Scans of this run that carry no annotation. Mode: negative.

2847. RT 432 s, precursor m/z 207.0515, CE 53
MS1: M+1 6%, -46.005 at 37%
Product m/z	RelativeIntensity
50.8724	719
51.4162	707
52.7507	904
52.7531	742
79.9579	836
91.9720	1000
91.9769	933
109.6222	816
146.3134	894
157.4334	863

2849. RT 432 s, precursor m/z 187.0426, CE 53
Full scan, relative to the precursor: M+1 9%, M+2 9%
Product m/z	RelativeIntensity
68.1590	290
72.7137	283
92.7934	296
115.0224	1000
187.0430	677

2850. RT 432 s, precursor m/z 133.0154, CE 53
Product m/z	RelativeIntensity
71.0140	727
113.9214	328
115.0049	1000

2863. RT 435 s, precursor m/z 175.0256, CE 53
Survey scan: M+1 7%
Product m/z	RelativeIntensity
83.0621	170
87.0094	1000
94.9044	165

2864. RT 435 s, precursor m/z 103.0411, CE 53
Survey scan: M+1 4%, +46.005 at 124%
Product m/z	RelativeIntensity
51.9896	336
57.0171	296
57.0344	541
59.0137	902
73.0235	341
73.0295	539
91.9735	564
103.0408	1000

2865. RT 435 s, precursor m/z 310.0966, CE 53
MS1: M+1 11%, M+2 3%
Product m/z	RelativeIntensity
59.0137	625
83.0508	687
85.9990	405
91.9719	905
91.9780	832
147.1786	421
190.0551	1000

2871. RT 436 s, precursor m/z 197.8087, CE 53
Product m/z	RelativeIntensity
91.9759	211
133.9980	229
160.8435	218
162.8403	1000

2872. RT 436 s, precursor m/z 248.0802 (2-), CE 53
Product m/z	RelativeIntensity
51.4775	135
61.6692	145
61.6722	172
79.7664	148
79.9579	810
85.7291	139
94.2640	146
98.4087	182
103.1276	149
184.0022	1000
248.0798	378
286.4623	172
298.6103	171
425.6363	161
464.6266	183

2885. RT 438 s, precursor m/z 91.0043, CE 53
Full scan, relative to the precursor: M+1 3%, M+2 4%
Product m/z	RelativeIntensity
55.5287	1000
80.5503	819

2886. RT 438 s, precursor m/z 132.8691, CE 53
Product m/z	RelativeIntensity
58.0674	91
71.0139	220
80.1025	89
91.9732	107
115.0053	216
132.8692	1000

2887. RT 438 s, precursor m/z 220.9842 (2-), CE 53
Product m/z	RelativeIntensity
62.1618	118
63.3173	128
70.3253	130
79.9577	1000
83.2996	158
86.0553	129
110.9329	170
152.4861	155
173.4947	420
181.0069	352
224.3661	168
330.9231	169
368.7587	150
435.1373	155

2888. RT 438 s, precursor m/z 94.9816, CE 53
Product m/z	RelativeIntensity
75.0601	26
79.9578	1000
91.9733	33
94.9818	807

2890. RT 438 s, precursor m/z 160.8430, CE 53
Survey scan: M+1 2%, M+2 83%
Product m/z	RelativeIntensity
50.8293	222
52.0101	278
52.0975	214
63.6164	266
66.3732	228
72.8333	281
74.0921	262
86.5381	251
160.8434	1000

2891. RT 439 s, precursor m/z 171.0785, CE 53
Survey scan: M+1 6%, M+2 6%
Product m/z	RelativeIntensity
54.7667	236
56.5983	221
58.0297	1000
58.6294	215
91.9748	262
127.0889	353
167.7342	254

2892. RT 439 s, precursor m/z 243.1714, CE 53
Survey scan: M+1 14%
Product m/z	RelativeIntensity
50.9736	133
91.8747	158
91.9765	202
130.0887	342
176.8983	152
182.1543	140
199.1824	219
217.8478	164
243.1720	1000

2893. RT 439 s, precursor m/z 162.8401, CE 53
Product m/z	RelativeIntensity
52.9902	259
76.9408	212
84.0818	222
91.9760	297
162.8405	1000

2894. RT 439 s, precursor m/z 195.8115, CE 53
Product m/z	RelativeIntensity
57.9956	128
63.0404	106
160.8438	1000
195.8116	411

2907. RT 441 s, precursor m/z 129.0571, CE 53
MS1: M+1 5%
Product m/z	RelativeIntensity
53.3253	534
53.8707	603
54.1793	622
55.4397	542
75.9107	633
84.9438	754
126.8194	654
129.0574	1000

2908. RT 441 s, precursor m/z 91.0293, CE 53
Product m/z	RelativeIntensity
56.6120	268
63.2693	244
70.6435	259
74.1142	291
91.0296	1000

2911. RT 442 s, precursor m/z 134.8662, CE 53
Product m/z	RelativeIntensity
51.6261	62
61.4046	61
64.8054	59
65.0243	67
83.7312	70
86.4741	77
91.9761	115
134.8667	1000

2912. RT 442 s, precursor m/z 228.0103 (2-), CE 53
Product m/z	RelativeIntensity
79.9576	1000
85.4979	141
91.5492	113
107.8200	126
131.0506	160
173.1955	122
188.0325	149
199.0074	164
228.0098	215
269.0132	178
380.1816	128

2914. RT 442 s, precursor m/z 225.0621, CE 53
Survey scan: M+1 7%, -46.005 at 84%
Product m/z	RelativeIntensity
55.8912	259
59.9976	256
91.9736	1000
99.0440	255
137.1517	250
142.8540	321

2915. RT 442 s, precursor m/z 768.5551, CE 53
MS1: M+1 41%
Product m/z	RelativeIntensity
78.9595	1000
82.9011	289
107.1290	365
193.0415	325
221.9756	323
768.5540	754

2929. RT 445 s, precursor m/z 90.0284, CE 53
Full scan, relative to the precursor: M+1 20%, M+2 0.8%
Product m/z	RelativeIntensity
82.9455	39
85.0084	39
86.7821	40
90.0284	1000

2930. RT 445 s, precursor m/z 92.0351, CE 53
Product m/z	RelativeIntensity
60.1969	137
75.3037	155
92.0352	1000

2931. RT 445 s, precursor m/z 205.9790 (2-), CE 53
Product m/z	RelativeIntensity
57.2511	39
58.4295	36
71.6464	38
79.9577	1000
91.0200	78
91.9743	109
132.0228	51
137.9155	43
166.0008	149
167.0517	50
195.0459	154
217.1388	45
223.0415	103
251.0357	42
252.0434	356
283.6934	51
343.7948	45
376.8210	48

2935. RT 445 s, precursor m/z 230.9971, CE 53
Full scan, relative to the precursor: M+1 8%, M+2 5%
Product m/z	RelativeIntensity
90.0400	396
91.9725	395
91.9774	423
106.0655	447
151.0412	1000
181.1719	418

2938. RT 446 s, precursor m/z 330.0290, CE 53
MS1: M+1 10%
Product m/z	RelativeIntensity
66.0212	379
91.9735	812
95.8897	445
104.9400	409
134.0388	1000
149.0618	659
233.8559	484
274.1487	566
330.0291	860

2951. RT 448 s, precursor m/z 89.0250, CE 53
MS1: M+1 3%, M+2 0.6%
Product m/z	RelativeIntensity
71.0139	23
87.0094	14
89.0251	1000

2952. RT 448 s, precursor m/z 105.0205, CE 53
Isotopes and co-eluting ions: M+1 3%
Product m/z	RelativeIntensity
59.0137	153
72.9934	334
75.0091	286
105.0206	1000

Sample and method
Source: Rattus norvegicus
Acquired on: Thermo Q Exactive Orbitrap
Study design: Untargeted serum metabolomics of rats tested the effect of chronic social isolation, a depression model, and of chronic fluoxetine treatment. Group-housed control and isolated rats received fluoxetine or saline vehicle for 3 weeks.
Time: 3 weeks treatment
Material: serum
Treatment: vehicle (saline)
Health: control (group housed)
Sample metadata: group: Control
Project: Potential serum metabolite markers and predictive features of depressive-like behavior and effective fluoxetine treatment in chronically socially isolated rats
